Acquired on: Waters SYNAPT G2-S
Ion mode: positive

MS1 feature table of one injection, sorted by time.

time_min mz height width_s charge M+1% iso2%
0.98 283.140 7.1e3 4 - - -
0.98 128.071 5.0e3 5 - - -
0.98 291.105 5.0e3 3 - - -
0.98 304.102 4.9e3 4 - - -
0.98 307.079 2.3e3 5 - - -
0.98 258.108 2.1e3 5 - - -
0.98 148.076 2.0e3 6 - - -
0.98 114.055 1.4e3 7 - - -
0.98 266.070 9.9e2 9 - - -
0.98 171.076 7.5e2 6 - - -
0.98 325.053 4.7e2 5 - - -
0.98 330.041 3.5e2 9 - - -
1.00 185.056 5.9e3 4 - - -
1.00 411.103 4.5e3 4 - - -
1.00 185.092 3.7e3 5 - - -
1.00 198.075 2.7e3 9 - - -
1.00 149.071 2.2e3 6 - - -
1.00 133.032 2.1e3 4 - - -
1.00 167.082 2.0e3 4 - - -
1.00 610.199 9.5e2 4 - - -
1.00 230.102 7.9e2 6 - - -
1.00 252.089 7.6e2 5 - - -
1.00 261.055 6.2e2 6 - - -
1.00 311.135 6.0e2 6 - - -
1.00 199.074 4.6e2 6 - - -
1.00 160.097 4.0e2 8 - - -
1.00 151.039 3.7e2 7 - - -
1.01 259.165 3.1e3 3 - - -
1.01 104.071 2.9e3 3 - - -
1.01 132.102 2.4e3 4 - - -
1.01 210.076 2.3e3 4 - - -
1.01 215.139 2.0e3 4 - - -
1.01 194.081 1.9e3 6 - - -
1.01 270.094 1.1e3 9 - - -
1.01 359.038 1.0e3 8 - - -
1.01 279.091 7.8e2 9 - - -
1.01 250.073 7.6e2 12 - - -
1.01 156.113 7.4e2 6 - - -
1.01 206.103 6.8e2 4 - - -
1.01 290.120 6.1e2 6 - - -
1.01 424.088 4.9e2 7 - - -
1.01 167.032 4.5e2 7 - - -
1.01 366.107 3.5e2 10 - - -
1.03 172.097 7.4e3 4 - - -
1.03 130.086 6.2e3 4 - - -
1.03 126.091 4.3e3 4 - - -
1.03 223.144 4.1e3 4 - - -
1.03 225.123 3.6e3 4 - - -
1.03 119.035 1.8e3 4 - - -
1.03 298.092 1.8e3 6 - - -
1.03 270.109 1.5e3 15 - - -
1.03 313.054 7.9e2 5 - - -
1.03 128.107 7.1e2 3 - - -
1.03 314.067 6.1e2 12 - - -
1.03 521.111 4.3e2 10 - - -
1.05 146.060 3.9e3 4 - - -
1.05 361.208 3.6e3 3 - - -
1.05 154.086 3.4e3 4 - - -
1.05 237.087 3.1e3 4 - - -
1.05 311.124 2.6e3 4 - - -
1.05 340.064 1.8e3 3 - - -
1.05 402.143 1.6e3 4 - - -
1.05 170.092 1.6e3 4 - - -
1.05 178.097 1.0e3 7 - - -
1.05 297.107 1.0e3 5 - - -
1.05 107.050 9.5e2 6 - - -
1.05 332.077 8.4e2 8 - - -
1.05 348.050 7.7e2 7 - - -
1.05 187.018 6.2e2 11 - - -
1.05 268.082 5.4e2 11 - - -
1.05 257.058 4.5e2 9 - - -
1.05 347.094 3.9e2 9 - - -
1.07 659.111 5.5e3 5 - - -
1.07 324.105 4.6e3 5 - - -
1.07 348.069 3.9e3 7 - - -
1.07 174.055 3.5e3 5 - - -
1.07 287.073 2.7e3 5 - - -
1.07 346.055 2.7e3 4 - - -
1.07 495.097 2.4e3 6 - - -
1.07 215.103 2.0e3 5 - - -
1.07 134.027 1.6e3 5 - - -
1.07 169.061 1.3e3 7 - - -
1.07 267.097 1.2e3 7 - - -
1.07 492.253 6.2e2 5 - - -
1.07 111.042 4.9e2 7 - - -
1.07 472.205 4.3e2 8 - - -
1.07 201.123 4.2e2 9 - - -
1.07 158.913 4.1e2 6 - - -
1.07 273.143 3.9e2 9 - - -
1.08 186.076 3.5e3 5 - - -
1.08 616.256 2.9e3 5 - - -
1.08 306.081 1.8e3 7 - - -
1.08 144.066 1.7e3 7 - - -
1.08 110.035 1.5e3 4 - - -
1.08 202.108 1.0e3 4 - - -
1.08 159.028 8.5e2 11 - - -
1.08 262.092 5.5e2 6 - - -
1.08 159.076 3.9e2 6 - - -
1.08 258.096 3.5e2 14 - - -
1.11 132.102 5.2e3 5 - - -
1.11 158.081 4.4e3 4 - - -
1.11 168.065 3.8e3 6 - - -
1.11 110.060 3.2e3 6 - - -
1.11 108.044 2.9e3 7 - - -
1.11 269.088 2.6e3 4 - - -
1.11 122.024 1.3e3 5 - - -
1.11 259.129 1.1e3 5 - - -
1.11 140.071 6.7e2 10 - - -
1.11 508.734 5.2e2 5 - - -
1.11 231.082 3.9e2 8 - - -
1.13 195.077 5.2e3 3 - - -
1.13 114.066 4.9e3 3 - - -
1.13 303.112 4.8e3 3 - - -
1.13 343.161 2.3e3 6 - - -
1.13 261.098 1.8e3 9 - - -
1.13 260.197 1.7e3 10 - - -
1.13 244.129 1.3e3 5 - - -
1.13 135.055 8.2e2 5 - - -
1.13 143.034 7.0e2 8 - - -
1.13 514.084 5.0e2 12 - - -
1.15 233.113 4.7e3 4 - - -
1.15 271.140 4.3e3 5 - - -
1.15 230.113 3.0e3 4 - - -
1.15 187.108 2.9e3 4 - - -
1.15 104.071 2.5e3 6 - - -
1.15 143.082 2.2e3 4 - - -
1.15 210.076 2.2e3 4 - - -
1.15 127.123 2.0e3 3 - - -
1.15 330.084 2.0e3 4 - - -
1.15 100.076 1.9e3 19 - - -
1.15 422.195 1.2e3 6 - - -
1.15 278.067 1.1e3 7 - - -
1.15 200.128 6.7e2 4 - - -
1.15 167.118 3.6e2 4 - - -
1.16 359.037 6.8e3 4 - - -
1.16 126.055 2.3e3 6 - - -
1.16 198.124 1.9e3 7 - - -
1.16 222.074 1.8e3 4 - - -
1.16 282.143 1.4e3 4 - - -
1.16 167.032 1.4e3 4 - - -
1.16 224.129 1.2e3 4 - - -
1.16 321.082 9.4e2 5 - - -
1.16 116.976 6.6e2 10 - - -
1.16 146.081 5.0e2 9 - - -
1.16 332.111 3.8e2 7 - - -
1.18 258.134 5.4e3 7 - - -
1.18 148.039 4.4e3 4 - - -
1.18 382.150 3.8e3 6 1 23 -
1.18 294.155 3.1e3 10 1 20 -
1.18 230.139 3.0e3 7 1 19 -
1.18 212.054 1.6e3 4 - - -
1.18 261.144 1.5e3 4 - - -
1.18 183.078 6.8e2 6 - - -
1.18 243.146 6.8e2 4 - - -
1.18 212.128 6.0e2 10 - - -
1.18 316.102 5.0e2 8 - - -
1.18 365.047 4.7e2 9 - - -
1.18 449.228 4.5e2 4 - - -
1.18 273.107 3.7e2 11 - - -
1.20 157.097 7.1e3 4 - - -
1.20 175.108 6.7e3 4 - - -
1.20 199.108 6.6e3 4 - - -
1.20 160.097 6.1e3 3 - - -
1.20 209.128 5.2e3 3 - - -
1.20 215.139 4.1e3 4 - - -
1.20 255.074 3.3e3 4 - - -
1.20 115.087 2.9e3 4 - - -
1.20 313.150 2.3e3 5 - - -
1.20 347.157 2.1e3 5 - - -
1.20 146.060 1.9e3 6 - - -
1.20 242.114 1.7e3 4 - - -
1.20 171.113 1.5e3 4 - - -
1.20 129.102 1.5e3 4 - - -
1.20 302.067 1.3e3 5 - - -
1.20 432.150 1.2e3 4 - - -
1.20 437.106 1.2e3 4 - - -
1.20 206.118 1.1e3 5 - - -
1.20 198.088 9.9e2 4 - - -
1.20 139.087 9.8e2 6 - - -
1.20 259.088 9.0e2 6 - - -
1.20 164.035 8.5e2 8 - - -
1.20 438.106 7.6e2 3 - - -
1.20 204.123 7.2e2 6 - - -
1.20 325.098 7.0e2 8 - - -
1.20 202.119 6.4e2 6 - - -
1.20 306.110 6.3e2 5 - - -
1.20 654.094 5.4e2 7 - - -
1.20 261.110 5.1e2 8 - - -
1.20 311.134 4.9e2 12 - - -
1.20 371.057 3.7e2 8 - - -
1.21 198.075 4.8e3 4 - - -
1.21 152.057 4.2e3 5 - - -
1.21 170.045 4.0e3 6 - - -
1.21 147.046 2.5e3 4 - - -
1.21 156.113 2.1e3 5 - - -
1.21 137.060 1.8e3 5 - - -
1.21 158.117 1.7e3 11 - - -
1.21 483.120 1.4e3 4 - - -
1.21 253.082 9.7e2 4 - - -
1.21 230.077 9.1e2 3 - - -
1.21 119.016 7.9e2 6 - - -
1.21 312.119 7.8e2 4 - - -
1.21 357.179 5.4e2 3 - - -
1.21 146.053 5.3e2 6 - - -
1.21 102.013 4.4e2 21 - - -
1.23 265.085 6.2e3 4 1 15 -
1.23 205.053 5.2e3 4 - - -
1.23 222.079 4.4e3 4 - - -
1.23 184.108 4.0e3 3 - - -
1.23 343.161 3.1e3 3 - - -
1.23 348.129 2.1e3 3 - - -
1.23 240.087 1.6e3 6 - - -
1.23 218.103 1.5e3 5 - - -
1.23 219.079 1.4e3 15 - - -
1.23 171.076 1.3e3 12 - - -
1.23 114.055 7.8e2 12 - - -
1.23 261.087 6.2e2 6 - - -
1.23 558.250 4.9e2 9 - - -
1.23 288.102 4.0e2 7 - - -
1.23 326.083 3.4e2 6 - - -
1.25 283.129 4.8e3 4 - - -
1.25 230.113 4.0e3 4 - - -
1.25 301.139 3.8e3 5 - - -
1.25 237.124 3.4e3 4 - - -
1.25 137.046 2.8e3 4 - - -
1.25 212.103 2.4e3 4 - - -
1.25 322.186 2.0e3 3 - - -
1.25 192.102 1.2e3 3 - - -
1.25 240.123 8.5e2 5 - - -
1.25 111.044 5.9e2 7 - - -
1.25 305.064 5.5e2 7 - - -
1.25 131.003 4.0e2 12 - - -
1.27 128.071 7.4e3 4 - - -
1.27 173.092 6.2e3 5 - - -
1.27 221.092 6.1e3 4 - - -
1.27 315.065 5.7e3 4 - - -
1.27 240.036 5.5e3 3 - - -
1.27 254.112 5.4e3 7 - - -
1.27 175.087 4.4e3 3 - - -
1.27 127.087 4.4e3 4 - - -
1.27 503.079 4.1e3 4 - - -
1.27 289.049 3.9e3 5 - - -
1.27 232.129 3.1e3 6 - - -
1.27 169.061 2.9e3 7 - - -
1.27 151.087 2.1e3 4 - - -
1.27 303.071 1.8e3 5 - - -
1.27 262.018 1.6e3 4 - - -
1.27 149.071 1.1e3 5 - - -
1.27 166.097 7.6e2 5 - - -
1.27 469.104 6.9e2 4 - - -
1.28 184.097 7.4e3 3 - - -
1.28 260.149 7.3e3 4 - - -
1.28 456.207 6.8e3 8 - - -
1.28 122.026 2.6e3 6 - - -
1.28 600.259 1.9e3 8 1 63 -
1.28 478.227 1.9e3 4 - - -
1.28 288.202 1.7e3 5 - - -
1.28 228.134 9.9e2 5 - - -
1.28 478.189 6.6e2 5 - - -
1.28 320.145 4.9e2 5 - - -
1.28 233.093 4.1e2 5 - - -
1.30 333.114 1.5e3 13 - - -
1.30 121.065 1.5e3 4 - - -
1.30 354.077 1.3e3 5 - - -
1.30 255.097 1.2e3 3 - - -
1.32 226.069 6.0e3 6 - - -
1.32 162.022 2.6e3 5 - - -
1.32 341.047 9.8e2 8 - - -
1.32 372.187 9.6e2 7 - - -
1.32 780.314 6.4e2 4 - - -
1.32 618.261 5.9e2 5 - - -
1.33 198.076 6.6e3 5 - - -
1.33 160.076 5.7e3 7 - - -
1.33 195.077 5.5e3 5 - - -
1.33 289.049 4.7e3 9 - - -
1.33 293.114 3.9e3 6 - - -
1.33 187.108 3.1e3 4 - - -
1.33 271.039 2.3e3 8 - - -
1.33 228.087 2.3e3 7 - - -
1.33 188.092 2.3e3 4 - - -
1.33 425.203 2.2e3 6 - - -
1.33 357.177 1.9e3 6 - - -
1.33 289.089 1.9e3 3 - - -
1.33 134.060 1.7e3 5 - - -
1.33 241.083 1.4e3 8 - - -
1.33 269.113 1.4e3 11 - - -
1.33 327.166 1.2e3 9 - - -
1.33 270.144 7.1e2 8 - - -
1.35 226.119 6.5e3 5 - - -
1.35 174.149 5.2e3 5 - - -
1.35 272.124 4.7e3 4 - - -
1.35 265.085 4.7e3 4 - - -
1.35 308.132 3.4e3 5 - - -
1.35 296.160 3.2e3 6 - - -
1.35 399.125 2.4e3 9 - - -
1.35 182.118 2.1e3 10 - - -
1.35 299.161 1.2e3 8 - - -
1.35 241.129 1.1e3 7 - - -
1.35 141.066 8.9e2 5 - - -
1.38 150.091 6.2e3 6 - - -
1.38 584.267 6.0e3 5 1 34 -
1.38 238.118 4.6e3 4 - - -
1.38 167.082 4.6e3 6 - - -
1.38 175.108 4.5e3 5 - - -
1.38 211.108 4.5e3 5 - - -
1.38 251.102 4.5e3 7 - - -
1.38 195.113 4.1e3 7 - - -
1.38 198.113 3.1e3 6 - - -
1.38 286.177 2.9e3 6 - - -
1.38 167.071 2.6e3 8 - - -
1.38 129.102 1.9e3 11 - - -
1.38 130.086 1.9e3 14 - - -
1.38 191.081 1.7e3 12 - - -
1.38 109.029 1.3e3 7 - - -
1.38 195.066 1.3e3 9 - - -
1.38 123.055 1.3e3 6 - - -
1.38 177.055 1.2e3 5 - - -
1.40 210.076 5.0e3 5 - - -
1.40 153.102 3.5e3 5 - - -
1.40 310.176 3.4e3 8 - - -
1.40 216.087 2.4e3 5 - - -
1.40 144.047 1.9e3 5 - - -
1.40 214.119 1.7e3 15 - - -
1.40 182.093 1.5e3 6 - - -
1.40 141.054 9.5e2 12 - - -
1.40 317.085 5.3e2 9 - - -
1.41 268.165 6.0e3 4 - - -
1.41 598.283 5.7e3 5 - - -
1.41 196.097 5.6e3 4 - - -
1.41 118.086 4.4e3 7 - - -
1.41 553.261 4.0e3 4 - - -
1.41 257.113 3.3e3 6 - - -
1.41 136.039 3.2e3 6 - - -
1.41 230.102 3.1e3 4 - - -
1.41 307.059 3.1e3 4 - - -
1.41 162.022 3.0e3 5 - - -
1.41 243.043 2.9e3 4 - - -
1.41 198.124 2.6e3 8 - - -
1.41 383.192 2.5e3 3 - - -
1.41 301.085 2.0e3 5 - - -
1.41 271.074 1.4e3 7 - - -
1.41 370.197 1.2e3 4 - - -
1.41 240.135 9.4e2 10 - - -
1.41 260.112 9.2e2 5 - - -
1.41 156.078 9.0e2 13 - - -
1.43 163.087 5.8e3 4 - - -
1.43 150.057 5.7e3 4 - - -
1.43 354.129 5.5e3 3 - - -
1.43 212.091 5.2e3 5 - - -
1.43 179.049 4.6e3 5 - - -
1.43 250.093 4.5e3 5 - - -
1.43 213.087 4.3e3 4 - - -
1.43 215.139 3.7e3 9 - - -
1.43 348.175 3.7e3 5 - - -
1.43 159.029 3.2e3 9 - - -
1.43 247.108 3.2e3 3 - - -
1.43 272.112 2.9e3 5 - - -
1.43 327.155 2.1e3 6 - - -
1.43 298.176 1.2e3 6 - - -
1.43 361.171 8.0e2 9 - - -
1.45 122.060 7.2e3 3 - - -
1.45 290.149 7.0e3 6 - - -
1.45 171.065 6.5e3 3 - - -
1.45 169.097 6.3e3 6 - - -
1.45 250.107 3.4e3 4 - - -
1.45 245.097 1.9e3 9 - - -
1.45 261.087 1.5e3 5 - - -
1.45 324.192 1.4e3 7 - - -
1.45 202.086 1.1e3 6 - - -
1.47 160.042 7.5e3 3 - - -
1.47 292.118 6.8e3 3 - - -
1.47 328.140 5.3e3 3 - - -
1.47 204.069 5.0e3 5 - - -
1.47 195.113 3.8e3 6 - - -
1.47 490.192 3.7e3 3 - - -
1.47 244.062 3.5e3 3 - - -
1.47 264.123 2.9e3 6 - - -
1.47 208.097 2.5e3 9 - - -
1.47 322.177 2.3e3 4 - - -
1.47 294.181 2.1e3 11 - - -
1.47 214.107 2.0e3 7 - - -
1.47 408.185 2.0e3 4 - - -
1.47 114.066 1.9e3 21 - - -
1.47 200.092 1.8e3 14 - - -
1.47 223.108 1.8e3 20 - - -
1.47 332.170 1.6e3 5 - - -
1.47 312.156 1.6e3 12 - - -
1.47 284.110 1.5e3 8 - - -
1.47 158.060 1.3e3 4 - - -
1.47 358.112 8.8e2 9 - - -
1.47 217.098 8.6e2 15 - - -
1.48 209.092 6.7e3 5 - - -
1.48 271.129 6.2e3 5 - - -
1.48 289.139 5.2e3 5 - - -
1.48 437.155 4.3e3 3 - - -
1.48 194.118 4.1e3 4 - - -
1.48 164.071 3.6e3 4 - - -
1.48 256.118 3.5e3 7 - - -
1.48 180.066 3.4e3 7 - - -
1.48 249.085 3.2e3 4 - - -
